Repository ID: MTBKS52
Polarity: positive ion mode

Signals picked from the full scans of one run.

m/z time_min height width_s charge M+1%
241.891 6.24 1.2e1 4 - -
111.982 6.25 2.2e1 9 - -
111.524 6.25 1.0e1 10 - -
130.970 6.26 4.7e1 54 - -
139.959 6.26 6.1e0 4 - -
112.017 6.27 3.1e1 6 - -
158.005 6.27 2.1e1 5 - -
142.964 6.27 1.0e1 3 - -
689.211 6.28 4.2e1 4 - -
690.223 6.29 2.1e1 2 - -
112.967 6.29 1.0e1 5 - -
430.139 6.30 3.8e1 4 - -
179.150 6.31 1.9e1 5 - -
102.030 6.31 1.2e1 5 - -
161.133 6.31 1.0e1 5 - -
128.956 6.33 4.4e1 9 - -
430.134 6.33 3.9e1 5 - -
102.094 6.33 2.7e1 6 - -
197.161 6.33 1.0e1 4 - -
149.955 6.34 7.1e0 4 - -
442.265 6.36 1.3e1 4 - -
457.128 6.36 1.2e1 4 - -
112.017 6.37 3.0e1 11 - -
115.967 6.37 1.5e1 7 - -
669.171 6.37 1.5e1 4 - -
112.956 6.38 1.0e1 4 - -
110.019 6.38 1.9e1 39 - -
102.021 6.38 9.7e0 4 - -
130.012 6.42 1.1e1 8 - -
171.997 6.43 1.3e1 4 - -
186.963 6.44 3.5e1 3 - -
111.522 6.45 9.1e0 8 - -
115.970 6.46 1.9e1 3 - -
143.964 6.47 1.0e1 8 - -
102.033 6.48 6.9e0 3 - -
110.021 6.49 2.1e1 9 - -
730.222 6.49 9.1e0 3 - -
100.509 6.50 1.6e1 18 - -
102.012 6.50 1.0e1 6 - -
112.519 6.50 7.1e0 4 - -
156.971 6.52 1.1e1 6 - -
128.954 6.53 4.8e1 31 - -
102.094 6.53 2.3e1 9 - -
142.965 6.53 9.1e0 5 - -
158.005 6.54 2.0e1 16 - -
139.996 6.54 1.2e1 8 - -
155.005 6.57 3.0e1 5 - -
182.989 6.57 1.5e1 9 - -
130.969 6.58 4.8e1 27 - -
169.976 6.59 1.3e1 7 - -
111.517 6.60 7.1e0 5 - -
114.974 6.61 1.4e1 3 - -
142.967 6.61 9.1e0 5 - -
115.969 6.66 1.8e1 8 - -
102.029 6.66 9.1e0 4 - -
236.944 6.66 9.5e0 3 - -
137.994 6.68 6.1e0 4 - -
111.989 6.69 2.0e1 11 - -
159.970 6.69 1.4e1 14 - -
169.973 6.70 1.2e1 4 - -
130.013 6.70 8.1e0 6 - -
114.973 6.71 1.4e1 4 - -
158.010 6.71 2.0e1 11 - -
100.510 6.73 1.8e1 2 - -
143.965 6.74 1.3e1 4 - -
100.011 6.74 8.0e0 6 - -
102.014 6.74 7.1e0 4 - -
102.095 6.76 2.0e1 5 - -
126.956 6.76 6.3e0 3 - -
236.944 6.76 7.1e0 4 - -
182.982 6.77 2.0e1 11 - -
275.897 6.80 9.1e0 6 - -
102.034 6.80 8.1e0 4 - -
128.956 6.81 4.9e1 11 - -
145.933 6.81 1.8e1 8 - -
113.018 6.82 7.1e0 4 - -
155.001 6.83 2.9e1 4 - -
158.006 6.83 1.7e1 5 - -
182.988 6.84 1.9e1 7 - -
139.993 6.84 1.7e1 3 - -
111.986 6.85 2.0e1 3 - -
111.521 6.85 1.1e1 4 - -
102.093 6.86 1.9e1 3 - -
100.509 6.86 1.5e1 10 - -
331.095 6.86 7.1e0 3 - -
236.940 6.87 7.1e0 5 - -
149.955 6.87 6.1e0 6 - -
130.010 6.88 1.0e1 5 - -
137.972 6.90 7.1e0 3 - -
182.984 6.91 2.3e1 4 - -
126.967 6.92 1.1e1 4 - -
110.022 6.93 1.9e1 12 - -
115.969 6.93 1.8e1 19 - -
159.972 6.93 1.6e1 7 - -
156.983 6.93 8.9e0 2 - -
128.953 6.94 5.0e1 6 - -
139.988 6.94 1.6e1 6 - -
155.004 6.95 3.6e1 5 - -
112.018 6.95 3.0e1 30 - -
111.982 6.96 2.3e1 7 - -
303.899 6.96 1.1e1 4 - -
182.983 6.99 2.3e1 6 - -
169.976 6.99 1.0e1 5 - -
329.081 6.99 6.1e0 4 - -
497.159 7.01 3.7e1 6 - -
117.934 7.01 6.1e0 3 - -
128.954 7.02 4.5e1 11 - -
631.164 7.02 6.1e0 3 - -
112.967 7.04 1.3e1 6 - -
155.002 7.04 3.0e1 5 - -
115.962 7.04 1.6e1 4 - -
156.970 7.05 1.1e1 5 - -
129.956 7.08 6.1e0 10 - -
112.020 7.09 3.0e1 6 - -
158.005 7.09 2.0e1 12 - -
330.081 7.09 1.9e1 4 - -
130.012 7.09 1.0e1 6 - -
169.981 7.10 1.0e1 5 - -
111.520 7.11 1.1e1 9 - -
102.094 7.12 2.2e1 19 - -
145.932 7.12 8.3e0 5 - -
307.088 7.13 2.5e1 4 - -
362.143 7.14 1.0e1 6 - -
424.168 7.15 8.1e0 3 - -
159.979 7.15 7.6e0 3 - -
111.989 7.16 1.5e1 7 - -
184.992 7.16 1.0e1 5 - -
266.069 7.17 4.9e1 9 - -
713.383 7.17 3.0e1 5 1 64
387.155 7.17 1.9e1 6 - -
194.587 7.17 7.1e0 7 - -
360.279 7.18 3.1e1 3 - -
185.986 7.18 1.6e1 4 - -
163.045 7.18 1.5e1 4 - -
385.162 7.19 4.3e1 8 - -
149.134 7.19 4.3e1 6 - -
374.302 7.19 3.7e1 3 - -
712.391 7.19 3.3e1 6 - -
135.114 7.19 1.5e1 4 - -
681.407 7.19 1.3e1 4 - -
133.107 7.19 1.0e1 3 - -
267.074 7.20 2.3e1 2 - -
159.123 7.20 1.6e1 4 - -
167.145 7.20 9.1e0 6 - -
186.964 7.20 3.5e1 4 - -
616.302 7.22 1.3e1 3 - -
142.965 7.23 7.0e0 4 - -
497.151 7.24 3.0e1 3 - -
171.998 7.24 1.4e1 3 - -
130.012 7.24 8.2e0 7 - -
112.018 7.25 3.2e1 18 - -
159.974 7.26 1.1e1 4 - -
100.510 7.26 2.1e1 28 - -
128.953 7.28 4.4e1 6 - -
142.969 7.29 1.2e1 4 - -
110.020 7.30 2.2e1 13 - -
156.978 7.30 1.2e1 3 - -
186.961 7.33 3.9e1 10 - -
114.973 7.33 1.7e1 4 - -
1461.433 7.33 7.8e0 3 - -
182.989 7.35 1.9e1 6 - -
143.963 7.35 1.8e1 3 - -
147.970 7.35 6.5e0 3 - -
158.010 7.36 2.1e1 7 - -
165.991 7.36 7.1e0 4 - -
112.960 7.37 1.6e1 11 - -
113.019 7.37 6.4e0 3 - -
155.002 7.38 3.3e1 8 - -
159.971 7.38 1.1e1 5 - -
396.219 7.41 9.1e0 3 - -
201.011 7.42 2.2e1 8 - -
159.964 7.43 1.2e1 5 - -
112.518 7.43 8.1e0 8 - -
117.967 7.44 8.0e0 6 - -
158.012 7.45 2.3e1 6 - -
171.997 7.45 1.6e1 3 - -
139.968 7.47 1.4e1 6 - -
102.090 7.48 1.7e1 7 - -
114.976 7.48 1.1e1 9 - -
201.013 7.49 2.3e1 11 - -
155.007 7.50 3.1e1 8 - -
115.966 7.50 1.5e1 6 - -
143.968 7.52 1.2e1 7 - -
156.969 7.52 1.1e1 5 - -
111.985 7.53 1.7e1 6 - -
303.898 7.53 5.9e0 6 - -
159.969 7.53 1.6e1 4 - -
110.020 7.54 2.7e1 8 - -
147.120 7.54 2.5e1 6 - -
266.067 7.55 4.9e1 6 - -
376.311 7.55 1.9e1 4 - -
177.134 7.56 2.3e1 7 - -
267.068 7.56 2.1e1 5 - -
362.292 7.56 1.8e1 4 - -
278.224 7.56 1.8e1 5 - -
135.122 7.56 1.2e1 3 - -
123.115 7.56 8.1e0 3 - -
307.091 7.57 4.8e1 5 - -
354.244 7.57 1.4e1 3 - -
149.953 7.57 7.1e0 4 - -
